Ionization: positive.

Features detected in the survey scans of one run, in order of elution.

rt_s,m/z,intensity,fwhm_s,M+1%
758,144.981,1.1e1,4,-
758,159.970,7.1e0,4,-
759,140.994,2.9e1,8,-
760,182.970,3.2e1,4,-
760,241.887,1.9e1,4,-
760,142.984,1.6e1,6,-
760,561.387,7.1e0,3,-
760,313.912,1.1e1,4,-
760,102.089,7.7e0,4,-
761,186.965,3.1e1,4,-
761,149.022,8.1e0,4,-
762,143.957,3.4e1,3,-
762,512.412,2.3e1,5,-
762,101.070,1.6e1,16,-
763,130.966,1.5e1,4,-
763,182.191,8.1e0,3,-
763,140.997,2.9e1,5,-
763,366.373,1.2e1,4,-
765,429.314,2.9e1,6,-
765,143.960,4.3e1,26,-
765,115.965,3.1e1,11,-
765,101.506,1.2e1,7,-
765,154.966,1.1e1,3,-
766,139.990,5.5e1,4,-
766,243.884,2.3e1,4,-
766,245.876,2.2e1,7,-
766,154.997,8.3e0,4,-
766,223.981,1.3e1,10,-
767,242.887,7.1e0,3,-
767,178.983,7.1e0,5,-
768,102.091,7.1e0,4,-
770,140.994,3.7e1,6,-
770,154.972,1.9e1,6,-
770,142.991,1.4e1,5,-
770,117.958,1.2e1,6,-
771,112.513,2.2e1,6,-
771,128.953,1.9e1,6,-
771,158.966,4.1e1,9,-
772,407.335,1.3e1,7,-
772,340.353,3.1e1,7,-
773,100.011,1.6e1,28,-
773,101.504,1.1e1,7,-
773,141.983,3.4e1,4,-
773,128.950,1.6e1,6,-
774,115.966,3.3e1,8,-
774,363.312,2.3e1,12,-
775,140.993,3.8e1,12,-
775,243.884,2.7e1,7,-
776,110.520,8.1e0,4,-
776,158.961,4.1e1,9,-
777,113.965,3.9e1,24,-
777,473.260,1.1e1,5,-
778,159.964,8.6e0,5,-
778,282.910,8.1e0,3,-
778,562.208,8.1e0,5,-
779,243.883,2.6e1,10,-
779,114.016,1.0e1,6,-
779,101.007,1.0e1,9,-
779,125.962,8.1e0,3,-
780,115.966,3.2e1,14,-
781,143.962,4.6e1,5,-
781,408.352,1.2e1,4,-
781,154.987,1.1e1,6,-
782,340.353,5.2e1,5,-
782,111.519,4.8e1,49,-
782,284.910,1.4e1,4,-
783,341.273,1.3e1,4,-
783,141.987,2.4e1,4,-
784,258.897,1.2e1,6,-
784,241.886,1.9e1,3,-
784,350.322,9.2e0,4,-
785,111.521,4.9e1,5,-
785,163.986,9.1e0,5,-
785,117.957,1.3e1,5,-
786,184.985,5.5e1,16,-
786,125.966,1.4e1,5,-
786,341.362,1.3e1,5,-
787,182.968,4.1e1,17,-
787,165.988,1.7e1,15,-
787,341.370,1.6e1,3,-
787,178.989,7.3e0,6,-
787,614.472,7.1e0,6,-
787,145.959,1.8e1,5,-
788,143.963,4.4e1,6,-
788,167.991,7.1e0,5,-
789,101.071,1.8e1,11,-
789,126.966,7.4e0,6,-
789,101.007,1.3e1,8,-
790,241.883,2.2e1,7,-
790,100.962,9.1e0,3,-
791,101.510,1.1e1,2,-
791,114.017,1.1e1,6,-
792,158.962,3.3e1,17,-
792,184.986,4.8e1,3,-
792,145.955,2.1e1,4,-
792,111.978,1.0e1,3,-
792,424.346,8.7e0,6,-
793,341.366,1.5e1,4,-
794,141.955,2.9e1,3,-
795,380.332,8.1e0,4,-
796,113.965,2.7e1,19,-
797,156.990,1.5e1,8,-
797,125.968,1.2e1,9,-
797,101.011,8.1e0,3,-
797,137.966,1.6e1,3,-
797,313.900,8.7e0,6,-
798,143.960,5.4e1,24,-
798,142.988,1.7e1,7,-
798,140.956,1.2e1,6,-
799,241.883,2.7e1,5,-
799,337.271,5.0e1,7,-
799,340.358,4.1e1,6,-
799,186.971,3.5e1,4,-
799,417.238,2.4e1,6,-
800,141.959,3.2e1,3,-
800,223.987,2.0e1,5,-
801,111.519,5.7e1,40,-
801,145.954,2.4e1,7,-
801,263.242,1.2e1,4,-
802,182.964,3.8e1,11,-
802,138.975,1.3e1,3,-
802,144.982,1.0e1,4,-
803,100.013,1.6e1,5,-
803,142.992,1.4e1,2,-
804,141.957,3.1e1,2,-
805,258.900,1.0e1,5,-
805,340.357,2.8e1,6,-
805,241.887,2.4e1,6,-
806,101.009,1.4e1,8,-
806,338.277,9.1e0,7,-
806,140.994,4.8e1,25,-
806,101.069,1.7e1,21,-
807,141.984,3.5e1,5,-
807,112.518,3.2e1,5,-
807,156.990,1.3e1,9,-
807,532.368,7.1e0,2,-
808,125.970,1.1e1,4,-
808,114.014,9.1e0,6,-
808,145.958,2.5e1,3,-
808,223.986,2.1e1,5,-
809,284.915,1.5e1,9,-
809,165.986,2.2e1,4,-
810,186.973,3.0e1,6,-
810,340.351,2.4e1,3,-
810,473.275,8.1e0,5,-
811,834.614,9.1e0,13,-
812,313.914,1.2e1,3,-
812,140.990,4.4e1,5,-
812,145.955,2.5e1,5,-
812,142.991,2.1e1,7,-
812,117.961,1.6e1,11,-
813,140.993,3.4e1,3,-
813,101.507,1.2e1,14,-
814,186.978,3.0e1,5,-
814,541.177,1.8e1,5,-
814,483.269,3.9e1,3,-
814,505.247,3.5e1,4,-
814,182.966,3.2e1,10,-
814,270.593,8.1e0,3,-
814,746.553,8.1e0,8,-
815,448.259,2.2e1,12,-
815,165.987,2.1e1,9,-
816,312.257,4.3e1,6,-
816,101.071,2.1e1,3,-
816,536.187,1.9e1,4,-
816,138.973,1.1e1,4,-
816,466.260,2.5e1,4,-
816,125.964,8.1e0,5,-
817,112.516,3.4e1,21,-
817,438.378,1.1e1,5,-
817,482.396,9.1e0,4,-
817,182.963,3.3e1,4,-
817,101.007,1.2e1,7,-
817,578.191,1.1e1,2,-
818,143.962,5.4e1,7,-
818,302.973,3.5e1,4,-
818,685.124,1.0e1,4,-
818,284.911,2.0e1,4,-
819,541.190,2.5e1,7,-
819,443.335,1.7e1,6,-
820,243.882,3.9e1,2,-
820,245.880,1.7e1,4,-
820,144.981,1.1e1,3,-
820,100.959,8.1e0,5,-
820,641.131,9.1e0,4,-
821,101.069,1.8e1,5,-
821,290.606,1.8e1,5,-
821,537.179,1.7e1,9,-
821,466.264,3.3e1,3,-
821,125.968,1.0e1,4,-
821,156.989,8.8e0,5,-
821,137.956,7.3e0,4,-
822,270.093,3.3e1,6,-
822,685.129,1.7e1,2,-
822,291.615,1.1e1,3,-
822,300.971,1.1e1,5,-
822,336.308,1.3e1,5,-
822,146.977,7.8e0,4,-
823,505.252,4.6e1,14,-
823,140.994,3.5e1,12,-
